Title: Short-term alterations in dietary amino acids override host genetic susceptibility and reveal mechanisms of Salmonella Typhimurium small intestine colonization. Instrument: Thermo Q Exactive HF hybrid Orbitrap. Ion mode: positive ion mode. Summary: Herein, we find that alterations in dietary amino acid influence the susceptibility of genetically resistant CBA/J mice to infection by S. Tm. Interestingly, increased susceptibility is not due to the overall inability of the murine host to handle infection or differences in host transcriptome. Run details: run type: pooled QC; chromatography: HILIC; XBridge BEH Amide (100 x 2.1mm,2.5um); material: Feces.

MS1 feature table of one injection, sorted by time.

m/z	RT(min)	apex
500.271	4.97	8.0e5
513.238	4.97	7.2e5
534.296	4.97	6.5e5
285.121	4.97	6.1e5
369.177	4.97	5.6e5
141.066	4.98	1.7e6
164.128	4.98	1.0e6
272.124	4.98	6.4e5
282.153	4.98	5.4e5
294.106	4.98	5.2e5
493.273	4.98	4.1e5
281.150	4.99	3.2e6
358.197	4.99	7.1e5
647.393	4.99	5.7e5
132.487	4.99	5.2e5
131.718	4.99	5.1e5
504.282	4.99	4.4e5
403.219	4.99	1.6e6
302.150	4.99	1.5e6
663.388	4.99	1.5e6
470.297	4.99	9.9e5
794.483	4.99	7.8e5
456.281	4.99	6.5e5
553.334	4.99	5.7e5
498.291	4.99	4.6e5
685.370	4.99	4.1e5
370.113	4.99	4.0e5
283.090	5.00	3.0e6
249.127	5.00	3.0e6
392.203	5.00	2.5e6
532.294	5.00	4.5e5
148.060	5.00	8.1e5
157.108	5.00	7.8e5
74.096	5.01	1.9e6
650.385	5.01	9.3e5
305.145	5.01	6.9e5
543.191	5.01	5.5e5
176.092	5.01	4.3e5
389.178	5.01	4.1e5
549.320	5.02	1.8e6
172.108	5.02	1.2e6
366.202	5.04	7.3e5
443.116	5.04	6.1e5
550.324	5.04	5.4e5
359.229	5.04	1.7e6
421.134	5.04	6.1e5
381.211	5.04	5.5e5
433.134	5.05	1.0e6
696.271	5.05	3.9e5
587.158	5.05	2.5e6
391.201	5.05	5.0e5
565.176	5.05	2.3e6
118.086	5.05	2.1e6
112.050	5.05	1.8e6
244.093	5.05	1.7e6
229.155	5.06	3.4e6
127.039	5.06	4.9e5
172.108	5.06	2.4e6
713.456	5.07	1.9e6
566.180	5.07	7.2e5
447.092	5.07	6.3e5
549.303	5.08	4.3e5
166.086	5.08	3.3e6
678.418	5.09	5.1e5
587.138	5.10	4.5e5
74.096	5.11	3.1e6
255.159	5.12	5.1e5
399.260	5.14	5.9e5
305.077	5.14	1.8e6
384.177	5.14	4.1e5
531.310	5.15	9.4e5
259.129	5.15	6.2e5
313.122	5.16	1.1e6
204.033	5.16	9.4e5
544.312	5.16	5.2e5
289.139	5.16	5.2e5
145.109	5.16	1.6e6
513.300	5.16	8.3e5
581.275	5.16	7.1e5
365.192	5.16	6.5e5
727.843	5.16	6.2e5
464.251	5.16	5.0e5
584.255	5.16	4.8e5
100.076	5.17	7.9e5
227.103	5.17	5.7e5
116.071	5.18	6.3e5
215.139	5.18	2.5e6
288.192	5.18	1.3e6
635.382	5.19	1.2e6
965.508	5.19	9.5e5
600.292	5.19	4.9e5
402.161	5.19	4.5e5
325.139	5.21	1.2e6
345.213	5.22	1.7e6
294.181	5.22	4.2e5
679.383	5.23	5.9e5
183.080	5.23	7.5e5
516.229	5.23	6.4e5
800.487	5.23	4.5e5
407.116	5.24	4.4e5
367.195	5.25	4.0e5
609.251	5.25	8.8e5
461.243	5.25	8.0e5
435.147	5.26	6.0e5
445.265	5.26	4.3e5
300.192	5.27	8.7e5
210.037	5.27	6.3e5
330.202	5.27	6.0e5
841.482	5.27	5.7e5
575.319	5.27	5.2e5
359.229	5.27	2.8e6
237.123	5.27	1.9e6
517.277	5.27	9.0e5
426.180	5.27	6.6e5
347.095	5.27	6.2e5
381.211	5.27	5.5e5
587.280	5.27	4.2e5
318.202	5.28	8.8e5
276.134	5.28	7.9e5
456.207	5.28	5.2e5
565.298	5.28	1.1e6
614.387	5.28	6.9e5
389.239	5.28	5.7e5
543.350	5.28	4.0e5
87.100	5.29	3.4e6
320.164	5.29	6.5e5
251.137	5.29	4.1e5
225.121	5.29	1.2e6
134.106	5.29	7.0e5
373.244	5.29	4.9e5
403.255	5.30	2.6e6
425.237	5.30	8.4e5
644.394	5.30	7.8e5
416.229	5.30	5.5e5
601.297	5.30	5.4e5
133.099	5.30	5.3e5
284.099	5.30	1.7e6
152.057	5.30	8.4e5
378.187	5.30	7.5e5
556.276	5.30	6.7e5
132.106	5.30	4.8e5
276.144	5.30	4.5e5
431.286	5.30	4.1e5
176.128	5.30	4.0e5
132.105	5.31	9.3e5
514.303	5.31	1.4e6
269.074	5.31	7.6e5
247.092	5.31	5.3e5
131.118	5.32	1.1e6
274.176	5.33	1.0e6
332.218	5.33	5.1e5
227.139	5.33	7.7e5
352.187	5.33	4.0e5
114.091	5.33	4.0e5
416.250	5.34	7.5e5
158.118	5.34	1.2e6
959.521	5.34	7.8e5
288.192	5.34	2.8e6
202.119	5.34	1.3e6
310.174	5.34	6.6e5
264.144	5.34	5.6e5
404.153	5.34	5.3e5
360.213	5.35	4.5e5
133.105	5.35	2.9e6
281.150	5.36	1.5e6
599.316	5.36	1.2e6
228.171	5.36	7.4e5
430.266	5.36	3.9e5
312.192	5.36	5.1e5
84.912	5.37	9.3e5
247.111	5.37	6.5e5
615.290	5.37	1.6e6
311.160	5.37	1.2e6
326.148	5.37	9.4e5
441.211	5.37	4.7e5
338.148	5.37	4.5e5
312.132	5.37	4.4e5
350.174	5.37	4.1e5
254.161	5.38	9.0e5
241.095	5.38	7.7e5
199.119	5.38	4.4e5
260.053	5.39	5.7e5
248.149	5.40	1.2e6
122.924	5.40	6.0e5
74.096	5.41	2.9e6
237.123	5.42	7.6e5
206.886	5.43	1.2e6
307.165	5.44	4.1e5
458.770	5.48	1.3e6
542.731	5.48	1.1e6
626.693	5.48	5.7e5
206.886	5.48	3.2e6
374.808	5.48	7.0e5
231.063	5.48	4.9e5
133.032	5.49	6.2e5
668.434	5.49	4.5e5
157.046	5.49	1.2e6
710.654	5.49	4.8e5
158.040	5.50	3.0e6
360.213	5.50	5.0e5
182.058	5.51	6.4e5
144.102	5.51	2.8e6
309.931	5.52	5.7e5
257.053	5.53	5.1e5
117.762	5.53	5.8e5
552.230	5.54	5.1e5
227.968	5.54	4.8e5
393.893	5.54	5.7e5
219.098	5.54	3.9e5
225.970	5.55	3.2e6
433.265	5.55	4.9e5
513.299	5.55	1.3e6
684.356	5.55	1.1e6
412.977	5.56	6.7e5
102.055	5.56	5.2e5
162.124	5.56	4.9e5
104.053	5.56	2.2e6
117.762	5.56	8.1e5
118.412	5.56	7.9e5
117.760	5.56	3.9e5
226.155	5.57	2.5e6
119.083	5.57	1.6e6
135.028	5.57	4.6e5
257.147	5.58	9.1e5
203.139	5.59	1.4e6
140.068	5.59	1.2e6
312.132	5.61	1.3e6
324.132	5.61	1.0e6
271.105	5.61	9.9e5
389.239	5.61	8.1e5
722.312	5.61	7.4e5
427.195	5.61	7.2e5
274.176	5.61	9.2e5
298.116	5.61	8.8e5
524.248	5.61	6.3e5
382.245	5.61	5.2e5
634.211	5.61	4.7e5
106.086	5.62	8.0e5
370.174	5.62	4.4e5
213.123	5.62	4.2e5
204.123	5.62	1.1e6
342.142	5.62	8.1e5
486.292	5.63	9.2e5
286.176	5.63	1.1e6
373.244	5.63	4.5e5
262.119	5.63	4.4e5
189.123	5.64	2.5e6
332.218	5.64	7.8e5
304.187	5.65	1.5e6
233.150	5.65	2.9e6
223.108	5.65	1.5e6
397.185	5.65	4.0e5
300.192	5.65	3.9e5
264.134	5.66	1.4e6
403.255	5.66	8.0e5
668.434	5.66	8.0e5
360.213	5.66	7.0e5
409.244	5.66	5.9e5
283.140	5.66	4.1e5
359.229	5.67	3.0e6
184.064	5.67	1.1e6
535.089	5.67	9.0e5
345.213	5.67	8.3e5
401.239	5.67	7.8e5
383.229	5.67	4.1e5
162.076	5.68	2.6e6
286.140	5.68	1.4e6
168.066	5.68	6.9e5
346.197	5.68	6.7e5
291.163	5.68	5.0e5
281.150	5.68	4.3e5
351.176	5.68	4.1e5
86.060	5.68	4.8e5
558.186	5.69	2.1e6
102.091	5.69	9.1e5
297.144	5.69	8.7e5
440.112	5.69	6.8e5
657.308	5.69	5.9e5
358.197	5.69	5.0e5
285.156	5.69	1.1e6
514.160	5.69	9.7e5
318.202	5.69	6.2e5
87.044	5.69	5.9e5
378.169	5.69	4.9e5
357.213	5.69	4.6e5
312.192	5.69	4.2e5
104.071	5.69	3.0e6
221.095	5.69	1.3e6
544.312	5.69	1.1e6
208.064	5.69	9.6e5
176.128	5.69	9.0e5
498.288	5.69	7.3e5
268.093	5.69	7.1e5
344.145	5.69	5.6e5
630.308	5.69	5.4e5
310.161	5.69	5.3e5
155.093	5.69	4.3e5
260.160	5.70	1.3e6
171.738	5.70	8.2e5
264.108	5.70	8.2e5
362.156	5.70	5.3e5
249.108	5.70	5.0e5
266.135	5.70	4.4e5
205.101	5.70	4.2e5
243.134	5.70	1.4e6
170.603	5.70	8.5e5
615.277	5.71	1.9e6
320.145	5.71	1.8e6
316.187	5.71	1.2e6
272.160	5.71	1.1e6
205.082	5.71	6.6e5
241.082	5.71	5.4e5
385.118	5.71	4.9e5
186.087	5.71	1.7e6
224.078	5.71	1.4e6
533.326	5.71	1.1e6
447.208	5.71	8.7e5
578.230	5.71	5.3e5
231.098	5.71	5.0e5
170.601	5.71	4.5e5
227.103	5.71	4.5e5
84.045	5.71	4.4e5
213.087	5.71	4.2e5
241.155	5.72	3.1e6
130.050	5.72	6.8e5
295.129	5.72	5.8e5
72.081	5.72	4.2e5
284.124	5.72	4.2e5
206.048	5.72	4.1e5
384.115	5.72	2.7e6
517.178	5.72	1.5e6
356.155	5.72	7.1e5
166.135	5.72	6.7e5
111.148	5.72	6.5e5
267.134	5.72	2.9e6
555.134	5.72	5.9e5
303.071	5.73	1.6e6
190.107	5.73	1.0e6
539.160	5.73	8.5e5
413.124	5.73	5.6e5
245.150	5.73	5.4e5
342.130	5.74	2.1e6
621.328	5.74	9.1e5
171.175	5.74	8.5e5
519.116	5.74	7.7e5
154.162	5.74	7.1e5
416.229	5.74	4.7e5
203.139	5.74	4.4e5
74.096	5.74	2.9e6
310.176	5.74	9.7e5
245.077	5.74	5.8e5
404.186	5.75	5.7e5
276.158	5.75	9.9e5
325.053	5.75	4.5e5
162.076	5.76	2.0e6
147.121	5.76	6.1e5
143.082	5.76	5.7e5
246.134	5.76	4.2e5
279.134	5.76	1.2e6
138.055	5.76	1.0e6
266.115	5.77	7.0e5
271.122	5.77	5.4e5
402.161	5.78	1.8e6
172.172	5.78	2.2e6
122.071	5.79	1.2e6
266.115	5.80	9.4e5
209.103	5.81	1.5e6
423.090	5.81	1.1e6
146.129	5.81	5.4e5
407.116	5.81	2.3e6
221.092	5.82	4.2e5
74.096	5.87	3.0e6
233.150	5.87	5.0e5
700.334	5.88	4.0e5
486.292	5.88	5.7e5
508.274	5.89	4.5e5
104.071	5.89	4.1e5
72.081	5.90	3.4e6
228.146	5.90	1.9e6
74.096	5.91	3.0e6
126.136	5.91	1.2e6
80.131	5.93	8.4e5
688.387	5.93	4.9e5
189.123	5.93	1.7e6
168.066	5.94	8.4e5
86.060	5.94	5.6e5
211.105	5.94	4.5e5
223.108	5.94	9.0e5
147.044	5.95	1.6e6
282.142	5.95	6.0e5
92.037	5.95	4.7e5
119.090	5.96	3.3e6
512.269	5.96	7.1e5
490.287	5.96	5.9e5
810.411	5.96	5.3e5
434.189	5.97	5.3e5
260.160	5.97	1.1e6
118.083	5.97	4.7e5
204.063	5.97	1.1e6
73.084	5.97	9.2e5
